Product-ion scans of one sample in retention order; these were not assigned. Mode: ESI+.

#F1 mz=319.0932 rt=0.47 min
# m/z, Abundance
94.929, 66
112.892, 22
122.923, 62
136.939, 671
138.938, 999
176.876, 34
218.942, 290
220.899, 99
220.940, 505
234.916, 107
236.914, 289
274.909, 126

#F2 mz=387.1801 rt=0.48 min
# m/z, Abundance
77.041, 12
103.053, 15
105.070, 570
119.049, 17
121.064, 69
129.053, 13
147.064, 19
267.120, 37
281.104, 30
327.033, 12
327.165, 28
369.172, 26
387.183, 999

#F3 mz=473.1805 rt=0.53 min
# m/z, Abundance
59.062, 188
97.078, 21
112.897, 23
136.933, 12
153.029, 18
180.053, 27
182.188, 51
212.039, 12
213.052, 33
234.909, 16
283.097, 41
292.881, 59
343.115, 64
399.233, 20
415.205, 21
415.234, 19
455.242, 17
473.179, 999

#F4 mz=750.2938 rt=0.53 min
# m/z, Abundance
364.120, 999
425.136, 226
750.294, 240

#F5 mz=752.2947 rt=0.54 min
# m/z, Abundance
364.120, 43
365.125, 40
366.117, 391
376.260, 999
377.263, 905
414.216, 22
425.138, 83
427.143, 21
752.289, 127

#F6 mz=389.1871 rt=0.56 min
# m/z, Abundance
79.061, 21
105.070, 329
106.074, 240
107.074, 61
121.063, 22
122.067, 44
123.080, 33
178.877, 18
179.071, 13
270.118, 22
288.174, 23
328.164, 64
329.170, 118
354.248, 57
372.104, 26
372.237, 90
376.284, 58
389.191, 999

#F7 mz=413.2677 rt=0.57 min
# m/z, Abundance
88.113, 311
338.163, 24
378.207, 25
396.232, 163
413.270, 999

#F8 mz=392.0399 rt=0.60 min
# m/z, Abundance
149.021, 220
150.033, 89
161.089, 43
205.094, 37
302.897, 60
308.191, 45
357.223, 57
374.232, 50
375.236, 414
375.254, 360
376.261, 999
377.256, 50

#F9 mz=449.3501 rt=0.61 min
# m/z, Abundance
74.098, 125
133.064, 11
280.127, 9
297.122, 5
297.142, 9
298.139, 12
302.189, 7
351.104, 6
376.259, 122
432.203, 15
449.349, 999

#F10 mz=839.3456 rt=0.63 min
# m/z, Abundance
425.136, 287
453.168, 999
463.365, 228
464.368, 249
839.340, 215

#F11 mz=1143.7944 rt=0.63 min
# m/z, Abundance
376.259, 668
393.286, 999
751.513, 305
768.541, 804
1143.798, 264

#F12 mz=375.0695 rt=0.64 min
# m/z, Abundance
149.059, 286
149.063, 358
219.180, 521
302.190, 408
308.226, 206
315.082, 104
340.250, 216
357.222, 665
358.135, 666
358.244, 999

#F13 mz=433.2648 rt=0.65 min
# m/z, Abundance
107.085, 34
119.085, 391
120.089, 240
135.080, 164
136.084, 93
147.066, 20
281.138, 54
282.142, 87
398.203, 24
415.210, 32
416.215, 999

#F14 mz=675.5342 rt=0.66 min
# m/z, Abundance
140.144, 23
263.734, 14
300.229, 12
300.280, 319
376.257, 162
437.201, 23
460.411, 151
486.360, 14
486.425, 50
487.906, 514
488.394, 19
599.549, 223
673.368, 20
673.415, 20
675.528, 999

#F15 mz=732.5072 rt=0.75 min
# m/z, Abundance
318.299, 999
357.332, 64
437.191, 52
453.166, 243
454.172, 364

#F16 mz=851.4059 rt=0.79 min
# m/z, Abundance
437.194, 999
460.414, 118
851.401, 379

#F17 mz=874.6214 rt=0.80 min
# m/z, Abundance
460.414, 999
689.648, 127
874.624, 538

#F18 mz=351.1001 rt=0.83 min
# m/z, Abundance
149.061, 26
229.125, 32
250.203, 35
260.182, 30
291.192, 42
300.274, 36
333.231, 23
333.256, 137
334.257, 999
351.102, 766

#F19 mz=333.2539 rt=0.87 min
# m/z, Abundance
135.115, 14
149.059, 42
150.063, 52
191.181, 23
192.184, 64
193.133, 33
194.113, 20
203.119, 17
213.061, 26
224.059, 29
249.192, 32
250.173, 31
259.187, 64
277.188, 49
282.052, 20
298.237, 15
316.207, 14
333.255, 999

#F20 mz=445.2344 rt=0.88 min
# m/z, Abundance
59.063, 150
102.129, 40
103.134, 9
157.048, 15
186.117, 8
202.963, 28
220.971, 14
333.082, 11
333.113, 22
351.128, 23
351.148, 17
387.138, 30
428.269, 50
428.293, 28
428.301, 13
428.324, 6
428.378, 25
445.237, 999

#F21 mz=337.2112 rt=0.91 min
# m/z, Abundance
59.062, 693
161.142, 34
173.096, 17
187.112, 18
196.114, 14
201.039, 19
201.056, 14
215.102, 44
279.094, 33
301.254, 23
309.186, 23
319.225, 53
319.257, 30
337.215, 999

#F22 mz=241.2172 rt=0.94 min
# m/z, Abundance
98.975, 999
111.042, 35
123.118, 58
140.001, 774
157.104, 33
158.994, 146
159.009, 29
159.030, 210
180.977, 259
181.026, 122
181.039, 49
198.102, 37
199.143, 28
200.025, 135
200.055, 112
223.201, 79
241.215, 215

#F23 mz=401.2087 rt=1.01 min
# m/z, Abundance
59.062, 434
88.112, 181
89.117, 75
95.089, 14
149.123, 17
169.016, 14
190.136, 10
296.945, 43
319.110, 28
341.094, 112
352.258, 13
366.311, 34
383.295, 14
401.206, 999

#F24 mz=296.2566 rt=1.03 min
# m/z, Abundance
121.027, 31
149.023, 999
205.085, 196
279.159, 300
296.257, 199

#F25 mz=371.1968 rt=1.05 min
# m/z, Abundance
59.062, 590
83.088, 20
129.053, 18
160.108, 12
178.127, 16
178.154, 29
194.150, 31
234.187, 94
268.268, 154
270.214, 12
274.274, 24
275.286, 30
353.333, 14
354.236, 14
354.334, 18
354.348, 14
371.196, 999

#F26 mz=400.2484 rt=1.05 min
# m/z, Abundance
85.028, 30
88.113, 999
133.063, 67
199.077, 21
233.107, 23
252.264, 24
300.169, 46
318.118, 32
318.130, 37
337.307, 22
342.256, 22
351.246, 33
365.302, 28
365.334, 28
382.286, 23
400.254, 846

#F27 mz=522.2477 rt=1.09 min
# m/z, Abundance
105.071, 287
105.077, 61
119.053, 87
129.057, 68
184.077, 108
244.271, 93
265.112, 130
304.212, 485
305.202, 69
305.209, 156
309.329, 105
380.121, 39
385.173, 176
421.145, 122
505.205, 306
505.225, 999
505.317, 559

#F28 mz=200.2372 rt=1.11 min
# m/z, Abundance
54.990, 89
57.073, 22
71.954, 60
74.067, 21
98.975, 999
123.079, 28
140.000, 236
158.995, 165
159.033, 139
200.237, 836

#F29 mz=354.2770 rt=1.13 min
# m/z, Abundance
59.062, 205
88.112, 999
103.079, 29
252.172, 23
253.147, 50
301.258, 33
319.261, 129
336.317, 35
337.181, 27
337.272, 268
354.272, 554

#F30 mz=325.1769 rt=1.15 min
# m/z, Abundance
59.064, 257
88.115, 108
121.029, 147
121.058, 52
133.063, 133
135.077, 43
149.062, 210
161.094, 135
175.113, 72
177.088, 45
200.239, 38
203.109, 126
267.129, 44
280.159, 153
307.235, 48
307.264, 213
308.301, 60
325.181, 999

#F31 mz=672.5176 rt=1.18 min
# m/z, Abundance
274.273, 999
599.256, 59
599.296, 23
655.327, 199
672.524, 241

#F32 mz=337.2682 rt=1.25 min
# m/z, Abundance
59.063, 999
135.080, 23
279.104, 39
295.180, 26
296.237, 84
337.264, 388

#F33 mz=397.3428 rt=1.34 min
# m/z, Abundance
59.063, 643
91.053, 71
107.088, 134
119.083, 49
119.094, 61
121.027, 313
135.086, 129
149.025, 45
149.060, 895
233.155, 85
263.119, 195
296.209, 64
338.989, 68
379.163, 90
379.222, 54
379.241, 350
379.366, 72
397.343, 999

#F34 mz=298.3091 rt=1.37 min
# m/z, Abundance
57.072, 30
81.071, 28
95.086, 32
123.117, 35
149.023, 69
150.027, 80
151.029, 111
207.091, 40
245.226, 49
250.251, 88
256.964, 105
262.253, 46
263.235, 62
270.285, 30
280.263, 738
281.165, 65
281.248, 183
298.310, 999

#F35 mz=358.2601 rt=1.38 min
# m/z, Abundance
115.037, 71
152.061, 77
163.109, 68
193.122, 99
221.112, 121
225.141, 68
249.182, 87
253.142, 134
256.963, 571
281.210, 409
284.238, 69
285.243, 162
309.206, 739
309.240, 110
323.297, 59
341.095, 999
341.296, 87
358.259, 243

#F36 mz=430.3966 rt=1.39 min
# m/z, Abundance
59.063, 835
85.027, 124
85.045, 247
88.117, 409
97.064, 66
135.119, 156
191.106, 278
335.294, 491
353.271, 504
363.295, 255
384.337, 197
395.321, 999
413.239, 272
413.334, 477

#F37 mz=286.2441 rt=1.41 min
# m/z, Abundance
59.063, 18
121.100, 40
135.119, 24
142.089, 22
183.117, 26
184.122, 25
185.122, 64
233.185, 40
241.196, 35
251.199, 133
251.236, 54
256.210, 47
268.264, 68
269.147, 19
269.186, 19
269.208, 146
269.249, 244
286.243, 999

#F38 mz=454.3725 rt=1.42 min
# m/z, Abundance
59.063, 39
88.109, 30
88.116, 30
89.055, 52
133.085, 186
151.150, 102
177.111, 120
199.209, 33
243.232, 68
283.175, 139
313.274, 404
313.299, 42
339.298, 44
373.305, 46
413.271, 193
419.324, 32
437.273, 33
437.347, 999

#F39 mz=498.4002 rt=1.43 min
# m/z, Abundance
133.090, 89
184.073, 556
185.074, 206
186.078, 239
199.198, 28
221.132, 30
239.152, 31
287.270, 34
295.194, 34
327.191, 53
327.205, 44
344.933, 130
372.973, 121
438.133, 52
480.305, 33
480.348, 66
481.378, 668
498.398, 999

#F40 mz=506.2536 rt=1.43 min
# m/z, Abundance
81.073, 24
105.070, 144
119.047, 47
147.112, 25
157.102, 30
229.085, 24
249.112, 159
293.099, 27
304.198, 50
306.288, 34
364.108, 22
365.267, 999
369.168, 163
383.155, 27
489.229, 981
489.355, 40

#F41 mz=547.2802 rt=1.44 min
# m/z, Abundance
59.063, 126
133.086, 53
184.073, 283
185.078, 108
210.123, 39
247.204, 40
247.212, 27
248.212, 39
291.232, 58
336.259, 54
383.144, 22
403.236, 61
404.239, 65
425.177, 33
489.221, 40
529.380, 36
530.378, 434
547.280, 999

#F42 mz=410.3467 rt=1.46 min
# m/z, Abundance
88.114, 70
89.060, 109
132.139, 48
155.009, 94
239.149, 126
322.181, 90
326.149, 58
326.167, 78
328.181, 39
352.313, 61
352.339, 40
357.283, 54
369.214, 83
375.291, 56
392.281, 43
393.233, 207
393.256, 171
393.321, 999

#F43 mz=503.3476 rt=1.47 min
# m/z, Abundance
59.065, 31
88.113, 62
133.083, 75
165.091, 55
247.198, 78
292.238, 111
321.185, 48
338.971, 33
359.206, 105
360.218, 202
362.278, 256
391.263, 83
409.286, 36
427.293, 201
442.934, 38
467.345, 404
485.370, 45
486.356, 999

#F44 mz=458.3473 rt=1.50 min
# m/z, Abundance
89.058, 30
121.063, 49
133.083, 44
165.085, 27
209.119, 29
247.203, 33
271.165, 15
291.237, 68
315.181, 379
335.257, 35
400.340, 20
441.325, 680
458.351, 999

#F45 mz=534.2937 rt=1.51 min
# m/z, Abundance
104.109, 28
105.074, 11
149.032, 11
162.953, 18
256.305, 6
369.164, 19
435.382, 8
457.287, 11
475.222, 146
475.248, 22
478.264, 11
489.239, 46
534.296, 999

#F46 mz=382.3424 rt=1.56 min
# m/z, Abundance
58.067, 209
59.063, 999
86.061, 204
102.129, 306
103.131, 307
140.152, 293
141.150, 522
278.979, 367
281.173, 369
301.149, 736
319.139, 295
319.159, 295
319.295, 639
341.217, 203
347.252, 307
347.295, 410
365.242, 210
365.299, 630

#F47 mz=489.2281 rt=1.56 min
# m/z, Abundance
105.067, 217
105.072, 81
105.083, 379
211.073, 77
357.287, 999
367.217, 203
369.198, 305
383.144, 414
429.077, 438
429.241, 219
429.279, 219
489.225, 685

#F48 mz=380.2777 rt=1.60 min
# m/z, Abundance
102.127, 999
149.021, 36
195.119, 28
251.054, 132
251.090, 32
260.956, 39
264.260, 33
338.969, 34
345.200, 53
362.310, 54
363.301, 130
380.275, 361

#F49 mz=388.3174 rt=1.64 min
# m/z, Abundance
59.063, 292
88.111, 74
89.062, 55
101.061, 92
111.042, 93
129.056, 150
147.060, 47
259.189, 85
307.227, 121
307.238, 50
339.251, 88
339.288, 74
353.295, 56
371.206, 61
371.219, 117
371.236, 235
371.310, 366
388.315, 999

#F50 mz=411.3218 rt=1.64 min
# m/z, Abundance
59.062, 504
107.047, 39
149.061, 268
177.083, 50
261.046, 61
271.168, 124
279.159, 47
289.176, 155
293.182, 81
324.292, 68
327.072, 51
351.214, 999
370.201, 72
393.251, 56
393.301, 56
393.376, 124
393.392, 93
394.311, 93

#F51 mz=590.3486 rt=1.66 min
# m/z, Abundance
88.112, 129
119.085, 15
133.083, 84
177.109, 40
221.133, 20
291.228, 66
312.194, 31
312.214, 31
315.146, 32
335.267, 41
373.201, 26
447.260, 47
493.409, 115
493.434, 49
510.442, 146
532.393, 21
573.403, 497
590.351, 999

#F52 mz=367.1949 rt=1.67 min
# m/z, Abundance
59.064, 11
88.112, 174
89.117, 59
97.971, 7
133.029, 8
139.009, 7
149.029, 9
149.063, 9
217.050, 10
219.067, 10
231.064, 7
255.135, 11
322.307, 10
332.292, 6
339.179, 8
350.226, 7
350.311, 12
367.194, 999

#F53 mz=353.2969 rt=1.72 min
# m/z, Abundance
121.026, 51
133.063, 37
135.080, 49
147.084, 34
149.058, 165
161.094, 70
189.128, 96
203.143, 40
205.129, 34
231.137, 73
255.189, 60
293.179, 238
294.188, 41
323.251, 43
335.202, 87
336.283, 63
338.271, 107
353.295, 999

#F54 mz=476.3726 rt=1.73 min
# m/z, Abundance
85.028, 9
135.117, 5
251.047, 10
308.116, 9
313.278, 23
319.181, 5
364.176, 10
375.201, 6
415.213, 10
415.230, 17
420.240, 9
420.260, 6
433.230, 134
441.324, 20
459.295, 9
474.854, 9
476.372, 999

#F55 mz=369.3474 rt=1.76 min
# m/z, Abundance
59.063, 361
83.083, 31
89.113, 32
135.113, 97
266.986, 37
284.236, 28
301.146, 37
312.272, 138
325.000, 81
327.071, 111
333.281, 41
337.283, 113
351.176, 42
351.205, 105
351.294, 63
351.321, 105
352.296, 105
369.347, 999

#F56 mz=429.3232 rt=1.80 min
# m/z, Abundance
59.063, 9
142.090, 8
151.149, 6
271.151, 12
275.171, 29
295.189, 15
309.171, 6
323.193, 13
336.211, 6
342.314, 10
371.342, 7
383.322, 5
383.338, 7
391.242, 7
412.291, 11
412.340, 25
429.321, 999

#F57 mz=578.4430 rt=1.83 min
# m/z, Abundance
211.206, 14
252.269, 26
279.160, 22
282.278, 583
283.275, 15
300.220, 15
300.232, 14
300.289, 385
300.325, 14
301.138, 70
457.203, 354
475.209, 31
517.144, 17
517.175, 32
518.139, 15
518.253, 345
543.342, 14
578.441, 999

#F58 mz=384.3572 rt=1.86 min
# m/z, Abundance
59.062, 184
137.133, 24
149.135, 39
151.150, 25
227.120, 27
253.184, 45
302.146, 220
309.279, 128
324.190, 83
343.196, 999
343.242, 22
349.294, 38
349.311, 38
366.330, 69
367.210, 85
367.267, 62
367.287, 35
367.317, 152

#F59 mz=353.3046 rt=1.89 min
# m/z, Abundance
59.062, 90
74.099, 91
81.076, 69
83.088, 70
95.087, 129
107.087, 63
123.082, 57
123.114, 68
149.062, 118
189.126, 70
219.214, 60
231.145, 93
301.295, 142
319.296, 229
335.209, 177
335.305, 187
336.298, 56
336.324, 999

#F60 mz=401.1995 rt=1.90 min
# m/z, Abundance
59.066, 64
85.025, 16
88.124, 16
89.116, 11
97.062, 6
179.135, 23
319.182, 45
319.205, 121
341.097, 83
341.185, 155
341.198, 141
383.335, 44
384.197, 44
401.201, 999

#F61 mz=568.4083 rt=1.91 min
# m/z, Abundance
184.072, 105
492.346, 60
510.356, 999
568.410, 156

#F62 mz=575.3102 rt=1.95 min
# m/z, Abundance
59.062, 36
59.068, 27
149.023, 73
150.026, 23
205.076, 20
205.088, 42
206.094, 26
228.275, 8
279.160, 102
280.162, 119
297.243, 60
493.347, 25
517.261, 51
573.491, 18
575.317, 999

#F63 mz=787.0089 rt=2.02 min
# m/z, Abundance
473.264, 229
532.338, 999
533.340, 23
787.014, 290

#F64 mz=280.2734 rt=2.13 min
# m/z, Abundance
121.028, 48
122.031, 37
149.023, 993
150.026, 999
205.085, 64
206.089, 182
245.226, 28
263.237, 49

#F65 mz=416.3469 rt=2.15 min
# m/z, Abundance
59.062, 553
88.113, 197
143.088, 34
177.165, 57
233.181, 65
255.192, 68
283.264, 24
297.259, 49
297.277, 348
297.292, 259
311.268, 25
339.280, 53
363.299, 82
399.308, 371
416.347, 999

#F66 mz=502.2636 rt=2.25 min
# m/z, Abundance
59.061, 14
88.110, 18
133.105, 37
145.113, 32
177.110, 15
242.278, 13
291.233, 88
295.197, 32
359.209, 83
441.209, 253
442.214, 45
442.252, 11
443.292, 11
467.352, 17
485.271, 18
485.288, 18
485.353, 228
502.270, 999

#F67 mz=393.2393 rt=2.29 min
# m/z, Abundance
149.024, 48
149.058, 84
150.023, 45
215.129, 22
229.161, 57
271.164, 25
279.161, 25
280.169, 32
292.195, 26
302.185, 72
310.158, 27
311.173, 118
375.226, 29
375.243, 44
375.366, 29
376.261, 999

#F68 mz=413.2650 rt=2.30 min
# m/z, Abundance
59.063, 47
88.111, 18
132.142, 32
148.109, 11
295.186, 48
295.200, 80
301.104, 16
301.139, 46
301.155, 27
353.154, 77
353.229, 12
354.232, 12
377.303, 49
377.337, 12
395.343, 50
396.348, 6
413.270, 999

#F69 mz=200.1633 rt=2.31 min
# m/z, Abundance
54.989, 72
71.953, 25
95.085, 40
98.975, 999
116.986, 20
140.002, 157
158.996, 78
159.033, 118
200.160, 134

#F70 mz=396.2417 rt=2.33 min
# m/z, Abundance
88.108, 29
118.119, 34
141.149, 43
203.178, 29
237.148, 32
245.223, 54
287.227, 37
287.245, 32
295.195, 999
308.279, 24
336.221, 36
355.219, 185
355.251, 45
379.299, 67
379.326, 30

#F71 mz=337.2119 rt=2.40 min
# m/z, Abundance
59.063, 999
279.092, 46
280.299, 54
310.309, 20
319.302, 46

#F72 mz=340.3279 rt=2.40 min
# m/z, Abundance
59.063, 229
71.086, 31
111.115, 50
123.118, 37
257.950, 34
280.041, 80
282.277, 999
298.304, 37
312.342, 47
313.338, 66
322.183, 29
322.214, 54
322.272, 136
322.301, 95
322.348, 57
323.184, 29
323.270, 73
323.298, 86

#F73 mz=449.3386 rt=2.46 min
# m/z, Abundance
59.062, 999
171.155, 48
321.234, 44
343.247, 68
348.202, 69
366.252, 94
367.249, 47
375.226, 48
389.213, 121
389.226, 170
389.245, 73
407.242, 25
431.396, 128

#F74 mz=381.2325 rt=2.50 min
# m/z, Abundance
102.127, 25
321.208, 999
322.209, 36
381.236, 151

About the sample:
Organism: Mus musculus
Sample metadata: material: sciatic nerve; time: 24 weeks of age; strain: C57BL/6; treatment: high-fat diet, diet reversed to control
Title: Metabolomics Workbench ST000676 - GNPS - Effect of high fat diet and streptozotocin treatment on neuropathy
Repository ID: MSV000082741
